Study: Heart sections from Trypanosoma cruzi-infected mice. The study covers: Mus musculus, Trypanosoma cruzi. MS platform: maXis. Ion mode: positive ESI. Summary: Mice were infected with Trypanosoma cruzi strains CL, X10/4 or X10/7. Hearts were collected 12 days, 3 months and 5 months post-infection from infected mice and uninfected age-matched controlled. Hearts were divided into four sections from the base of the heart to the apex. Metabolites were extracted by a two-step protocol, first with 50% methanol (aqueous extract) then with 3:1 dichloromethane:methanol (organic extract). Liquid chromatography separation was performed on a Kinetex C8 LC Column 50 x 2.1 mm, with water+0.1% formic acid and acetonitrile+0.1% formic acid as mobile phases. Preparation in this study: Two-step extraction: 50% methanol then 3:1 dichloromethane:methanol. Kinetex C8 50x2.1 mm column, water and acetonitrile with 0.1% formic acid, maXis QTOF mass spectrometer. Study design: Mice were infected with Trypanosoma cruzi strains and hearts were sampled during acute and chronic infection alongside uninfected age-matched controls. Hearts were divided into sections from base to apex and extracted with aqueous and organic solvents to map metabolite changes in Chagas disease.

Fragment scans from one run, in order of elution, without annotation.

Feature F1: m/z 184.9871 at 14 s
mz = [156.966, 150.962, 148.962, 135.993, 134.984, 134.960, 132.968, 131.973, 126.969, 125.944, 120.946, 119.975, 118.966, 117.980, 117.962, 116.972, 115.965, 114.959, 113.965, 111.968, 108.956, 102.953, 95.950, 94.953, 93.955, 91.940, 90.948, 75.945]
rel = [8, 10, 45, 6, 8, 7, 17, 9, 6, 10, 5, 16, 15, 25, 5, 100, 8, 4, 6, 5, 13, 13, 5, 5, 14, 5, 7, 5]

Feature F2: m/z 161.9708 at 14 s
mz = [152.985, 151.028, 150.959, 148.962, 135.988, 135.954, 135.045, 134.982, 134.956, 125.945, 118.968, 117.981, 117.965, 116.972, 113.963, 108.961, 105.034, 102.956, 101.964, 95.950, 94.963, 93.956, 92.950, 91.942, 90.948, 85.965, 84.961, 75.951]
rel = [8, 7, 20, 52, 11, 9, 7, 11, 6, 6, 10, 16, 6, 100, 9, 19, 10, 11, 7, 8, 7, 25, 10, 11, 36, 6, 22, 7]

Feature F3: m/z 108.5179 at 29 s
mz = [106.015, 96.011, 94.027, 90.948, 88.006, 87.004, 86.003, 81.071]
rel = [62, 100, 13, 13, 4, 57, 10, 13]

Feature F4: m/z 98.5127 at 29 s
mz = [96.011, 92.943, 90.950, 87.004, 84.004, 83.086]
rel = [56, 20, 19, 100, 15, 15]

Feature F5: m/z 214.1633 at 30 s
mz = [191.053, 188.933, 163.033, 156.993, 154.082, 149.942, 145.024, 143.072, 142.164, 136.955, 129.046, 128.948, 123.945, 122.095, 120.984, 116.916, 113.019, 109.103, 102.971, 97.032, 95.083, 95.055, 95.015, 93.070, 91.054, 87.025, 79.057, 79.022]
rel = [12, 17, 11, 14, 19, 18, 12, 12, 14, 14, 16, 12, 11, 12, 11, 12, 11, 13, 12, 33, 12, 16, 24, 16, 26, 12, 12, 100]

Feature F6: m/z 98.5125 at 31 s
mz = [96.048, 96.010, 94.006, 93.008, 92.952, 90.943, 87.006, 86.007, 84.005, 83.088]
rel = [4, 95, 11, 11, 13, 9, 100, 13, 15, 10]

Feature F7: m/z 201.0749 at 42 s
mz = [190.961, 188.935, 179.028, 159.973, 155.984, 154.964, 153.956, 151.975, 148.974, 146.960, 133.006, 132.971, 131.971, 128.949, 126.963, 125.960, 124.040, 113.956, 109.955, 108.956, 108.055, 105.066, 100.942, 97.009, 95.015, 91.051, 90.947, 87.029]
rel = [11, 13, 11, 13, 13, 16, 31, 20, 19, 100, 13, 23, 18, 33, 26, 56, 12, 11, 13, 63, 13, 14, 17, 15, 11, 15, 43, 12]

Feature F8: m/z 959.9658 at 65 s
mz = [957.989, 825.985, 713.964, 709.466, 601.948, 512.685, 472.945, 431.957, 415.081, 387.191, 356.898, 355.912, 286.134, 256.972, 247.936, 242.134, 211.107, 208.083, 189.087, 175.992, 159.090, 157.129, 129.102, 120.081, 112.097, 110.073, 105.974, 86.098]
rel = [100, 17, 14, 14, 14, 14, 15, 25, 14, 14, 18, 19, 16, 14, 14, 14, 16, 15, 23, 16, 18, 17, 29, 19, 13, 19, 14, 35]

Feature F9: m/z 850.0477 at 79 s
mz = [850.058, 810.005, 808.997, 807.998, 675.974, 655.983, 563.970, 523.940, 471.962, 451.952, 431.945, 319.936, 299.925, 263.947, 254.969, 246.920, 245.940, 244.932, 243.942, 236.961, 234.970, 233.980, 201.968, 183.951, 175.990, 171.995, 95.009, 92.029]
rel = [4, 7, 16, 100, 13, 3, 6, 4, 4, 7, 6, 7, 7, 6, 6, 6, 16, 4, 4, 6, 6, 4, 4, 4, 7, 3, 7, 4]

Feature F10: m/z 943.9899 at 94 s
mz = [943.987, 898.695, 881.030, 808.936, 789.715, 765.451, 759.058, 713.884, 686.759, 640.121, 597.799, 586.804, 553.873, 523.792, 522.804, 521.791, 494.772, 445.247, 413.849, 404.984, 313.928, 269.109, 223.124, 98.970]
rel = [100, 13, 7, 10, 10, 10, 6, 9, 10, 9, 11, 9, 5, 11, 9, 9, 16, 14, 7, 11, 8, 12, 14, 18]

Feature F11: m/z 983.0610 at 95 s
mz = [924.037, 923.012, 922.012, 921.918, 789.999, 681.950, 678.990, 677.972, 657.973, 565.967, 554.010, 482.987, 451.964, 436.926, 361.955, 350.963, 339.944, 319.935, 308.966, 290.015, 276.965, 259.957, 256.965, 250.916, 205.102, 185.946, 175.982, 129.106]
rel = [8, 29, 100, 9, 13, 5, 5, 7, 6, 9, 5, 4, 6, 4, 5, 7, 5, 9, 5, 4, 5, 6, 8, 4, 5, 4, 7, 6]

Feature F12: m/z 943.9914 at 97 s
mz = [943.992, 885.998, 862.980, 856.388, 851.455, 807.986, 780.780, 731.625, 639.778, 624.855, 585.860, 578.930, 574.180, 559.840, 463.793, 450.894, 447.119, 424.822, 417.184, 336.775, 306.911, 197.113]
rel = [100, 5, 4, 4, 6, 6, 6, 6, 8, 5, 8, 5, 7, 8, 9, 5, 8, 10, 9, 7, 9, 10]

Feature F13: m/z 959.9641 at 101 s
mz = [957.988, 825.959, 810.804, 717.723, 713.981, 693.927, 691.951, 677.992, 581.942, 571.989, 530.761, 497.954, 485.943, 481.796, 467.923, 431.975, 357.912, 356.906, 355.912, 321.932, 269.939, 262.979, 247.919, 245.931, 238.955, 204.090, 203.960, 175.989]
rel = [100, 18, 10, 11, 14, 10, 13, 15, 15, 12, 9, 10, 11, 9, 12, 11, 17, 10, 26, 10, 10, 14, 10, 14, 9, 9, 9, 30]

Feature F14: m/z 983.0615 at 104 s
mz = [943.977, 924.015, 923.015, 922.006, 921.923, 914.614, 909.452, 872.893, 789.996, 680.634, 677.987, 657.962, 566.966, 565.988, 525.971, 503.833, 454.918, 433.937, 361.070, 348.920, 341.927, 339.938, 321.937, 319.933, 299.929, 245.936, 234.969, 232.926]
rel = [4, 4, 26, 100, 6, 4, 4, 4, 10, 4, 6, 5, 6, 4, 4, 4, 4, 6, 6, 4, 4, 10, 5, 6, 4, 5, 4, 4]

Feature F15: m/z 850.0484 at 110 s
mz = [850.054, 810.006, 809.005, 808.003, 693.998, 676.988, 675.989, 655.967, 543.958, 451.961, 431.950, 411.944, 339.946, 320.918, 319.934, 317.941, 299.928, 266.931, 263.954, 248.914, 247.928, 246.925, 245.939, 244.927, 212.919, 175.990, 166.027, 95.009]
rel = [12, 9, 21, 100, 4, 7, 20, 6, 8, 7, 6, 6, 5, 6, 6, 4, 7, 8, 8, 5, 8, 4, 20, 6, 4, 7, 4, 6]

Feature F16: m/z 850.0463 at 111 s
mz = [850.049, 809.004, 807.999, 675.980, 655.980, 635.964, 583.971, 564.960, 563.965, 561.983, 431.951, 359.950, 320.917, 319.931, 317.938, 299.932, 297.939, 266.932, 257.068, 247.932, 245.935, 185.949, 183.954, 182.972, 175.992, 153.001, 95.009, 90.999]
rel = [18, 26, 100, 17, 4, 6, 3, 5, 6, 5, 3, 7, 5, 6, 7, 6, 4, 7, 2, 4, 15, 3, 4, 8, 3, 3, 3, 3]

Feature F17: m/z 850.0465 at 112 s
mz = [850.037, 809.002, 807.999, 675.979, 655.975, 563.967, 543.960, 451.956, 431.948, 359.949, 357.956, 339.934, 319.934, 317.942, 299.929, 297.934, 264.931, 263.950, 248.917, 247.935, 246.921, 245.939, 243.942, 233.977, 183.947, 182.970, 175.988, 95.011]
rel = [9, 18, 100, 15, 5, 5, 6, 5, 8, 6, 4, 5, 10, 7, 13, 6, 6, 4, 5, 6, 8, 17, 10, 4, 4, 8, 5, 7]

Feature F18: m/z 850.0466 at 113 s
mz = [809.004, 808.002, 676.984, 675.978, 655.969, 583.980, 564.968, 563.974, 543.960, 471.959, 451.960, 411.939, 359.940, 339.941, 337.942, 328.971, 319.933, 317.940, 299.928, 266.928, 264.932, 263.946, 254.970, 246.914, 245.938, 175.989, 174.002, 151.011]
rel = [17, 100, 5, 14, 3, 6, 4, 7, 8, 5, 4, 4, 5, 4, 5, 4, 3, 5, 6, 8, 6, 3, 6, 8, 11, 7, 4, 3]

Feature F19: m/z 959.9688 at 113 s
mz = [957.990, 923.011, 716.740, 713.963, 707.935, 691.946, 677.983, 601.946, 567.992, 565.960, 539.933, 501.013, 485.943, 479.035, 466.770, 403.806, 386.846, 359.947, 356.909, 351.931, 269.931, 256.966, 254.967, 248.919, 247.930, 242.978, 201.044, 176.126]
rel = [100, 8, 10, 15, 9, 9, 10, 19, 9, 10, 11, 9, 9, 10, 10, 8, 9, 10, 9, 9, 9, 13, 11, 12, 9, 8, 8, 9]

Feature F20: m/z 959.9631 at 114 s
mz = [957.981, 826.962, 825.987, 731.814, 713.963, 677.676, 671.936, 599.939, 565.957, 546.900, 503.394, 448.826, 419.930, 363.948, 339.935, 335.913, 321.924, 297.947, 278.986, 275.166, 263.944, 258.953, 249.951, 247.935, 175.982, 114.069, 106.035, 84.046]
rel = [100, 13, 16, 13, 47, 14, 16, 16, 13, 14, 13, 13, 18, 18, 24, 29, 29, 19, 14, 13, 17, 22, 19, 18, 18, 14, 24, 25]

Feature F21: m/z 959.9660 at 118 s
mz = [959.970, 957.996, 937.976, 932.538, 915.943, 827.990, 825.943, 713.974, 678.007, 591.700, 522.771, 377.920, 371.928, 340.850, 338.841, 327.900, 322.955, 321.924, 320.940, 286.931, 282.142, 263.902, 260.964, 258.961, 247.934, 217.067, 139.055, 114.068]
rel = [11, 100, 7, 8, 7, 8, 17, 14, 7, 7, 8, 8, 7, 9, 7, 7, 7, 10, 8, 7, 7, 7, 11, 12, 8, 8, 7, 8]

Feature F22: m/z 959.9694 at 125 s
mz = [959.963, 957.994, 827.001, 622.914, 599.672, 581.933, 569.966, 559.855, 509.946, 467.929, 465.908, 447.927, 399.929, 383.884, 376.900, 373.914, 361.985, 357.885, 352.916, 341.936, 335.904, 321.926, 283.972, 266.928, 259.947, 247.928, 189.944, 95.009]
rel = [31, 100, 9, 9, 8, 20, 10, 9, 10, 11, 9, 12, 9, 12, 16, 8, 9, 14, 8, 14, 8, 17, 9, 8, 11, 13, 11, 9]

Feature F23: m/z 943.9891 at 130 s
mz = [943.996, 928.130, 868.406, 855.255, 766.001, 721.226, 644.652, 619.771, 602.319, 564.660, 560.958, 547.070, 530.870, 513.756, 494.653, 476.572, 469.769, 461.937, 422.864, 394.782, 250.896, 195.136, 123.950, 97.077]
rel = [100, 6, 8, 11, 11, 9, 9, 12, 9, 7, 8, 7, 8, 12, 11, 18, 15, 10, 8, 10, 10, 9, 14, 11]

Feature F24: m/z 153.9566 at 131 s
mz = [148.981, 139.974, 135.948, 135.009, 133.011, 126.967, 126.008, 125.959, 125.021, 124.123, 124.017, 117.937, 112.037, 109.099, 108.958, 107.951, 107.072, 99.001, 97.007, 91.010, 90.947, 89.939, 82.051, 81.069, 77.048]
rel = [9, 13, 12, 12, 21, 28, 12, 42, 11, 6, 15, 10, 11, 13, 42, 24, 16, 13, 100, 15, 78, 14, 12, 12, 7]

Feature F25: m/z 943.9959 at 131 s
mz = [943.992, 923.000, 883.938, 810.646, 807.956, 796.962, 733.744, 710.643, 703.652, 670.515, 649.793, 613.661, 613.611, 600.836, 544.224, 496.820, 474.854, 462.798, 438.801, 404.906, 393.814, 360.997, 310.959, 267.198, 233.073, 136.078]
rel = [100, 7, 9, 7, 7, 7, 10, 8, 4, 13, 7, 7, 13, 11, 17, 6, 9, 7, 7, 8, 21, 12, 12, 18, 9, 16]

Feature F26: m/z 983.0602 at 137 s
mz = [923.010, 922.014, 845.002, 794.168, 789.996, 678.976, 677.961, 657.966, 607.663, 586.759, 566.955, 561.902, 555.862, 526.963, 464.406, 420.791, 340.918, 321.935, 293.978, 266.927, 265.946, 248.919, 247.933, 245.937, 195.096, 163.060, 149.947, 136.058]
rel = [22, 100, 4, 4, 9, 4, 14, 4, 6, 4, 5, 5, 5, 4, 4, 4, 4, 8, 5, 5, 8, 7, 16, 7, 4, 4, 4, 4]

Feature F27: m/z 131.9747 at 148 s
mz = [126.971, 122.017, 120.980, 120.963, 116.985, 108.957, 108.914, 107.915, 103.957, 103.009, 97.014, 95.017, 90.947, 80.038]
rel = [25, 13, 14, 12, 21, 42, 13, 6, 15, 19, 14, 13, 100, 15]

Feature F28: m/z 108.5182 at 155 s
mz = [106.014, 105.013, 102.012, 99.944, 96.073, 96.009, 93.008, 92.051, 90.949, 87.004, 86.008, 81.935, 81.073]
rel = [19, 12, 14, 9, 3, 100, 12, 4, 18, 63, 26, 8, 7]

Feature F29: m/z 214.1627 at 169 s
mz = [204.976, 203.000, 169.158, 167.948, 166.952, 149.102, 135.083, 132.015, 131.906, 127.094, 120.976, 117.074, 113.028, 110.910, 99.060, 97.033, 95.014, 93.036, 92.900, 80.998, 80.025, 79.053, 79.022, 77.043, 75.025]
rel = [10, 12, 15, 22, 10, 14, 20, 6, 20, 16, 17, 18, 12, 11, 17, 44, 37, 16, 18, 20, 17, 10, 100, 18, 28]

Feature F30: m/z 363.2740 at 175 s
mz = [285.189, 269.233, 245.109, 224.159, 202.964, 194.160, 189.029, 173.129, 173.027, 172.014, 171.125, 171.013, 160.052, 156.999, 156.094, 156.019, 155.023, 153.001, 149.022, 139.036, 129.073, 124.973, 121.029, 109.103, 105.064, 81.072, 79.055, 75.027]
rel = [9, 9, 8, 9, 8, 9, 13, 8, 10, 26, 12, 100, 9, 15, 8, 18, 45, 13, 27, 10, 8, 8, 8, 13, 8, 9, 8, 10]

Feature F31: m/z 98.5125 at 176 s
mz = [97.011, 96.009, 95.012, 93.011, 90.948, 89.952, 87.006]
rel = [43, 100, 33, 32, 23, 52, 27]

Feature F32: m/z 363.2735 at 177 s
mz = [209.097, 208.105, 180.987, 175.114, 173.019, 172.018, 171.047, 171.016, 161.097, 157.001, 156.023, 155.019, 154.004, 153.004, 137.062, 137.029, 129.069, 119.083, 116.062, 113.025, 105.069, 97.068, 96.087, 95.085, 95.052, 93.036, 81.068, 79.053]
rel = [7, 8, 7, 7, 11, 23, 8, 100, 10, 19, 12, 62, 18, 11, 8, 7, 20, 8, 9, 13, 9, 8, 7, 11, 20, 21, 13, 11]

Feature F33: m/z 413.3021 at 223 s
mz = [413.304, 399.283, 397.278, 396.293, 395.290, 395.239, 299.168, 284.161, 283.167, 267.135, 206.933, 200.032, 197.050, 187.035, 186.029, 185.019, 184.076, 173.016, 172.993, 172.013, 171.041, 171.015, 161.041, 158.979, 157.021, 155.019, 129.050, 88.973]
rel = [46, 7, 26, 44, 100, 9, 20, 8, 19, 11, 7, 7, 10, 10, 10, 8, 8, 13, 7, 8, 41, 49, 7, 7, 8, 10, 22, 7]

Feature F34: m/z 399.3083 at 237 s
mz = [399.306, 372.184, 345.193, 327.212, 311.295, 308.998, 282.069, 270.009, 257.047, 229.078, 227.073, 205.912, 199.147, 185.029, 184.068, 179.988, 165.013, 146.977, 134.995, 130.999, 117.058, 115.001, 109.102, 109.078, 97.104, 93.070, 91.053, 83.086]
rel = [100, 10, 10, 9, 10, 9, 8, 9, 10, 9, 12, 15, 8, 10, 10, 8, 14, 9, 9, 10, 9, 13, 11, 12, 8, 14, 10, 14]

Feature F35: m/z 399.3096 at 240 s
mz = [399.310, 284.263, 243.212, 231.084, 230.962, 211.110, 207.978, 207.169, 205.941, 202.009, 189.044, 189.019, 174.135, 172.954, 166.127, 165.062, 160.138, 157.075, 151.009, 141.991, 141.130, 138.083, 134.991, 133.101, 121.104, 119.085, 111.040, 86.098]
rel = [100, 14, 14, 15, 14, 22, 13, 14, 16, 14, 19, 12, 19, 14, 16, 14, 14, 17, 15, 11, 16, 19, 17, 19, 22, 16, 12, 12]

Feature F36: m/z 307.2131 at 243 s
mz = [268.154, 191.002, 189.030, 183.048, 177.013, 175.013, 172.989, 172.014, 171.014, 162.988, 157.000, 156.979, 155.019, 153.005, 140.986, 139.021, 137.009, 132.967, 130.049, 129.072, 123.086, 121.063, 104.984, 96.069, 95.058, 93.958, 93.038, 79.021]
rel = [4, 4, 5, 5, 4, 6, 4, 13, 100, 5, 12, 4, 43, 9, 3, 4, 19, 3, 6, 6, 4, 3, 4, 4, 4, 4, 10, 4]

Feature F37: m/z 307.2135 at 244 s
mz = [305.252, 223.122, 206.034, 190.027, 189.021, 178.038, 174.014, 173.030, 172.986, 172.013, 171.015, 166.993, 160.998, 157.000, 156.031, 155.020, 153.005, 151.025, 150.126, 139.028, 139.001, 137.010, 120.979, 111.050, 97.031, 96.042, 93.036, 75.027]
rel = [2, 3, 3, 2, 6, 2, 3, 4, 2, 9, 100, 3, 2, 20, 3, 26, 10, 3, 3, 8, 5, 6, 4, 7, 2, 2, 9, 4]

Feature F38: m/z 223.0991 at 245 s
mz = [204.948, 202.968, 201.023, 189.026, 186.937, 171.014, 169.038, 165.969, 163.041, 160.030, 159.003, 156.999, 155.022, 149.989, 137.964, 134.992, 132.989, 131.000, 125.979, 123.993, 116.974, 115.999, 115.965, 104.963, 102.960, 80.997, 79.020, 77.044]
rel = [12, 27, 14, 9, 19, 100, 13, 11, 8, 10, 10, 15, 30, 9, 9, 15, 15, 12, 9, 16, 22, 10, 8, 14, 11, 8, 22, 8]

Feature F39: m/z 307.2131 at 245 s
mz = [307.211, 265.074, 235.011, 223.120, 189.027, 173.034, 173.012, 172.988, 172.016, 171.014, 169.030, 156.999, 156.018, 155.024, 155.000, 154.985, 141.003, 139.023, 138.985, 122.014, 121.021, 119.084, 111.052, 93.037, 83.084, 81.039, 79.052, 75.030]
rel = [3, 4, 3, 5, 7, 4, 9, 5, 13, 100, 4, 24, 8, 3, 6, 3, 5, 8, 5, 4, 3, 4, 7, 8, 4, 4, 3, 6]

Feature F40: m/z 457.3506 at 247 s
mz = [457.350, 454.496, 409.951, 357.309, 279.169, 267.150, 243.027, 199.027, 197.009, 190.963, 189.009, 184.074, 180.962, 163.975, 163.014, 161.132, 158.015, 144.998, 139.116, 135.083, 133.053, 117.075, 107.087, 105.074, 101.116, 98.983, 96.090, 86.093]
rel = [100, 9, 7, 6, 7, 6, 8, 8, 7, 6, 6, 22, 9, 6, 6, 7, 6, 8, 7, 9, 6, 9, 7, 6, 8, 11, 11, 7]

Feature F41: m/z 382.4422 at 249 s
mz = [382.443, 335.169, 306.202, 302.100, 263.960, 253.138, 252.132, 251.016, 247.995, 243.979, 236.989, 222.233, 220.001, 191.009, 189.032, 184.070, 175.981, 171.015, 155.997, 155.016, 153.136, 148.077, 129.050, 128.063, 119.085, 116.965, 109.098, 106.070]
rel = [100, 5, 6, 4, 4, 4, 6, 5, 4, 6, 4, 5, 5, 8, 4, 4, 4, 11, 4, 6, 7, 8, 9, 6, 4, 5, 4, 6]

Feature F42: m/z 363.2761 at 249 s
mz = [361.383, 345.244, 304.140, 259.118, 251.152, 251.046, 234.890, 230.064, 194.035, 172.998, 172.018, 171.015, 167.035, 166.998, 157.021, 156.996, 156.020, 155.020, 153.002, 149.012, 133.103, 123.060, 121.017, 117.072, 97.064, 86.971, 81.071, 79.057]
rel = [11, 7, 8, 11, 12, 6, 7, 8, 7, 16, 6, 100, 8, 6, 7, 24, 9, 33, 13, 9, 12, 10, 7, 6, 8, 11, 10, 8]

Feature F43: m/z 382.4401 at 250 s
mz = [382.443, 281.166, 252.195, 247.242, 247.169, 228.230, 227.048, 225.038, 223.041, 200.983, 192.068, 183.116, 173.015, 171.016, 164.970, 155.019, 139.023, 137.084, 133.080, 126.960, 116.982, 115.017, 114.101, 111.118, 111.077, 105.940, 95.084, 83.089]
rel = [100, 7, 10, 13, 4, 8, 4, 6, 11, 9, 5, 6, 8, 26, 7, 10, 6, 6, 7, 8, 7, 10, 7, 11, 9, 7, 10, 7]

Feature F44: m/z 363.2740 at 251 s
mz = [255.066, 225.098, 208.914, 207.114, 189.022, 178.990, 176.873, 173.131, 173.035, 172.012, 171.016, 169.984, 164.987, 158.993, 156.980, 156.020, 155.018, 155.000, 153.993, 153.006, 150.985, 139.026, 137.007, 129.069, 123.056, 114.068, 95.015, 75.026]
rel = [5, 4, 5, 5, 8, 5, 6, 6, 5, 20, 100, 4, 4, 6, 4, 7, 17, 5, 8, 5, 5, 4, 7, 6, 5, 5, 5, 9]

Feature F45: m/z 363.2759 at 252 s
mz = [361.181, 255.236, 248.096, 236.083, 203.048, 197.014, 195.084, 194.005, 191.022, 171.016, 158.031, 156.011, 155.018, 153.007, 149.027, 140.990, 139.025, 134.991, 120.974, 119.089, 118.945, 117.069, 115.057, 111.042, 93.038, 90.950, 88.022, 77.041]
rel = [6, 8, 5, 6, 6, 7, 6, 5, 5, 100, 5, 7, 17, 9, 12, 6, 8, 6, 5, 7, 8, 6, 7, 5, 7, 7, 6, 5]

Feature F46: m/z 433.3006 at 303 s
mz = [433.297, 267.089, 249.984, 248.996, 248.014, 247.014, 234.992, 233.997, 232.997, 232.021, 231.018, 230.002, 229.002, 219.003, 217.003, 215.986, 215.021, 214.988, 214.007, 213.008, 210.995, 198.992, 198.012, 197.012, 196.975, 194.998, 183.000, 169.034]
rel = [27, 6, 5, 12, 12, 100, 12, 12, 75, 13, 54, 15, 47, 8, 68, 13, 7, 46, 16, 84, 10, 43, 16, 67, 8, 13, 9, 15]

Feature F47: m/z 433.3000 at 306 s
mz = [267.091, 249.008, 248.013, 247.011, 233.998, 232.997, 232.015, 231.018, 230.002, 229.003, 218.997, 218.002, 217.001, 215.989, 215.022, 214.987, 214.005, 213.008, 201.005, 198.992, 198.018, 197.013, 196.976, 194.998, 182.995, 180.982, 169.035, 155.018]
rel = [6, 11, 24, 98, 5, 100, 11, 63, 17, 83, 5, 5, 49, 5, 8, 36, 9, 73, 6, 27, 13, 67, 6, 14, 17, 9, 8, 5]

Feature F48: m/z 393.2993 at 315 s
mz = [393.296, 391.215, 355.208, 354.228, 336.274, 323.250, 293.108, 260.087, 254.136, 242.188, 228.979, 221.157, 190.959, 187.103, 158.098, 155.963, 150.071, 149.027, 142.982, 134.154, 134.095, 133.091, 130.031, 124.057, 106.068, 94.060]
rel = [14, 6, 10, 13, 9, 8, 12, 14, 13, 13, 11, 14, 15, 6, 19, 8, 13, 10, 11, 6, 100, 13, 12, 18, 15, 9]

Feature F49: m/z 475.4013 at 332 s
mz = [392.300, 375.288, 349.236, 335.191, 327.821, 295.022, 199.149, 189.030, 176.009, 173.027, 172.992, 172.014, 171.015, 165.114, 156.998, 155.020, 153.007, 139.020, 137.107, 137.012, 135.095, 120.079, 119.084, 117.989, 109.109, 99.081, 77.041, 75.026]
rel = [5, 4, 4, 3, 4, 3, 4, 4, 4, 3, 3, 10, 100, 4, 14, 28, 4, 4, 3, 6, 5, 5, 5, 3, 6, 3, 3, 4]

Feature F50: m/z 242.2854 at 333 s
mz = [242.288, 145.045, 129.049, 116.027, 115.011, 114.018, 113.016, 103.058, 94.030]
rel = [100, 25, 18, 12, 14, 16, 14, 23, 18]

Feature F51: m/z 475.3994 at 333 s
mz = [473.470, 391.309, 377.184, 359.171, 241.118, 232.212, 223.118, 214.140, 212.033, 197.038, 189.025, 183.049, 177.135, 173.011, 172.015, 171.015, 156.998, 156.016, 155.020, 153.005, 139.030, 138.012, 137.011, 123.117, 121.014, 109.077, 93.042, 87.043]
rel = [3, 7, 3, 3, 3, 3, 6, 3, 4, 3, 11, 3, 3, 6, 12, 100, 10, 4, 55, 7, 5, 8, 5, 3, 3, 3, 4, 5]
